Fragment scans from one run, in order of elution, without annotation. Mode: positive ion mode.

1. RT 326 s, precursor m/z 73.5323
56.050 100
57.034 41
66.719 9
70.207 48
70.211 23

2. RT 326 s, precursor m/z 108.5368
56.965 18
67.055 34
86.007 100
86.961 8
95.031 11

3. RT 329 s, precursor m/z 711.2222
276.090 6
298.074 15
316.085 72
328.085 4
334.096 20
339.101 9
370.059 9
398.090 100
416.101 23
439.117 8

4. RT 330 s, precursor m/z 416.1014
107.848 5
268.095 6
298.074 23
316.085 81
334.096 26
339.099 6
370.061 9
374.873 8
398.091 100
416.101 22

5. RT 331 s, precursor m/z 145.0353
60.987 4
62.930 3
78.998 6
97.008 14
104.009 3
120.024 2
121.966 7
122.019 100
140.029 2
145.035 19

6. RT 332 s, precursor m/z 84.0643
56.050 100

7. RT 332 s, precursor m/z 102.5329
56.966 100
70.013 10
71.895 1
79.018 41
88.024 21

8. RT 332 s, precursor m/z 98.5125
56.965 100
57.045 3
70.066 1

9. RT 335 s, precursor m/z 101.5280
56.965 100
59.061 3
61.008 1
70.013 15
79.018 46
88.024 17
97.992 1

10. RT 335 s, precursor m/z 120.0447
59.074 6
71.056 6
92.050 12
102.092 100
120.045 10

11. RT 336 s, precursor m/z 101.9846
56.965 100
70.013 13
79.018 47
88.024 21

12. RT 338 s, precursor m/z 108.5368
52.916 9
56.965 17
57.075 8
67.055 19
71.880 12
73.068 7
77.002 10
86.007 100
95.031 11

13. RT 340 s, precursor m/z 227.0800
56.966 7
69.070 4
70.101 19
84.960 18
90.977 100
95.086 5
121.101 4
158.964 14
163.002 7
194.945 27

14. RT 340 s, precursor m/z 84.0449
56.050 22
84.045 100

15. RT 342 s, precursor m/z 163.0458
80.945 4
84.960 6
105.034 6
116.966 6
122.019 6
138.034 6
139.982 15
140.030 100
161.049 1
163.046 58

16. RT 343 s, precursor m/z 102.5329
56.965 100
70.013 7
79.018 35
88.024 19

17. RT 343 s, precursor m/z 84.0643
56.050 100
63.921 5
66.951 5
67.055 5

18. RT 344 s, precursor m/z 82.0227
56.965 100
67.912 5
71.002 10

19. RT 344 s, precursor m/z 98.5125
56.965 100
57.045 2
70.066 1

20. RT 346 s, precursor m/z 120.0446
58.066 5
74.061 7
92.050 9
102.092 100
120.045 21

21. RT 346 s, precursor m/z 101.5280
56.965 100
59.061 3
61.008 1
70.013 16
79.018 46
88.024 17
97.992 1

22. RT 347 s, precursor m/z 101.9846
56.965 100
70.013 13
79.018 42
88.024 22

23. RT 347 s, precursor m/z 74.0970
56.050 17
57.034 8
74.097 100

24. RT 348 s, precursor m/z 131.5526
60.987 1
69.070 3
78.998 4
80.993 5
86.097 46
97.008 14
99.004 60
104.009 3
120.024 1
122.019 100

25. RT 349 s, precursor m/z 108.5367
56.965 26
67.055 20
77.002 9
86.007 100
86.026 13
95.012 14
95.031 10

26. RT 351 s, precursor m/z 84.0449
56.050 22
84.045 100

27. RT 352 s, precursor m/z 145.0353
60.987 4
62.930 5
78.998 6
84.960 3
97.008 13
104.009 4
120.024 3
121.966 11
122.019 100
145.035 21

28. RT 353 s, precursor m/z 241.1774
73.045 5
84.960 8
176.981 14
198.000 4
199.996 85
218.007 48
223.012 22
241.177 100

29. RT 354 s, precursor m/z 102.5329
56.965 100
70.013 8
79.018 44
88.024 20

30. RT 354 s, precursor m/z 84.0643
56.050 100
58.997 4
60.054 5
73.057 6

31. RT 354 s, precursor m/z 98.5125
56.965 100
57.045 1
70.066 2
70.999 1
71.003 1

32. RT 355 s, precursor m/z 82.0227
56.965 100
58.505 7
67.510 8
70.616 27
72.294 6
76.516 11
77.333 5

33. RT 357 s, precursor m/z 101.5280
56.965 100
59.061 4
61.008 1
70.013 14
79.018 46
88.024 16
97.992 2

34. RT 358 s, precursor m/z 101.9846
56.965 100
70.013 14
79.018 50
88.023 27
97.992 1

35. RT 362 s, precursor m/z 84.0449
56.050 21
84.045 100

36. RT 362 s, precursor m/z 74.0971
56.050 15
57.034 9
57.071 2
71.732 2
74.097 100

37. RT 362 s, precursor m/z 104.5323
58.066 7
60.081 8
60.958 100
61.040 5
72.010 10
81.015 30
86.096 2
90.020 22
97.008 2

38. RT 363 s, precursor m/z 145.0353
60.987 3
62.930 5
78.998 7
97.008 15
103.956 2
104.009 3
121.966 14
122.019 100
140.030 3
145.035 22

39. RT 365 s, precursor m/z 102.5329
56.965 100
70.013 11
79.018 44
88.024 12
91.028 2

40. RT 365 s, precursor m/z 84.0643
56.050 100

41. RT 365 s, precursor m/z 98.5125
56.965 100
57.045 3
70.066 1

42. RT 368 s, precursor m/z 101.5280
56.965 100
59.061 5
61.008 1
70.013 15
79.018 45
88.024 18
97.992 2

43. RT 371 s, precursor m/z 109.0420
56.965 26
67.055 8
71.879 9
86.007 100
95.012 15
95.031 6
98.014 27

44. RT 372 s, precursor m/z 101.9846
56.965 100
70.013 13
79.018 52
88.023 23
97.029 1

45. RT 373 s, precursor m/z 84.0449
56.050 22
84.045 100

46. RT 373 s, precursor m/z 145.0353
60.987 4
62.930 9
78.998 7
84.960 3
97.008 15
104.009 5
121.966 19
122.019 100
140.030 3
145.035 23

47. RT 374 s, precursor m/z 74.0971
56.050 14
57.034 9
57.070 2
74.097 100

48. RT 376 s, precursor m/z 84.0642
56.050 100

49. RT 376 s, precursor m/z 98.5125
56.050 1
56.965 100
57.045 2
70.065 1
70.998 2
71.002 2

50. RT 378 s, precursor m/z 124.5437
83.061 100
84.045 16
84.056 22
107.061 29

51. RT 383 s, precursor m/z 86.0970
58.066 6
69.034 16
69.070 22
86.097 100

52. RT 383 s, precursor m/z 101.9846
56.965 100
61.008 1
70.013 13
79.018 49
88.024 25
97.029 1

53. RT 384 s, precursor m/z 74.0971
56.050 14
57.034 6
57.045 1
57.071 2
65.917 1
71.465 2
74.097 100

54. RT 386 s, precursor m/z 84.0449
56.050 20
84.045 100

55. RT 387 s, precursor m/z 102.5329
56.965 100
60.950 1
61.008 2
67.911 1
70.013 12
77.002 1
79.018 44
88.024 22

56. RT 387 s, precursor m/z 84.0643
56.050 100

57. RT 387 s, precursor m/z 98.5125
56.965 100
57.045 4
70.066 1

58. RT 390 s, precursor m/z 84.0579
56.050 62
66.089 3
84.056 100

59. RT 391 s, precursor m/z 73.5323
52.393 13
56.050 77
57.034 58
60.192 9
62.920 10
70.103 100

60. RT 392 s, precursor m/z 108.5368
67.055 21
77.002 9
81.070 11
86.007 100

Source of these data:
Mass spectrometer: Q Exactive Plus
Run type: standard
Extract: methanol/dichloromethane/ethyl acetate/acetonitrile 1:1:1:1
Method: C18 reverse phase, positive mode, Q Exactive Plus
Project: Universtiy of Oklahoma USA soils 2019
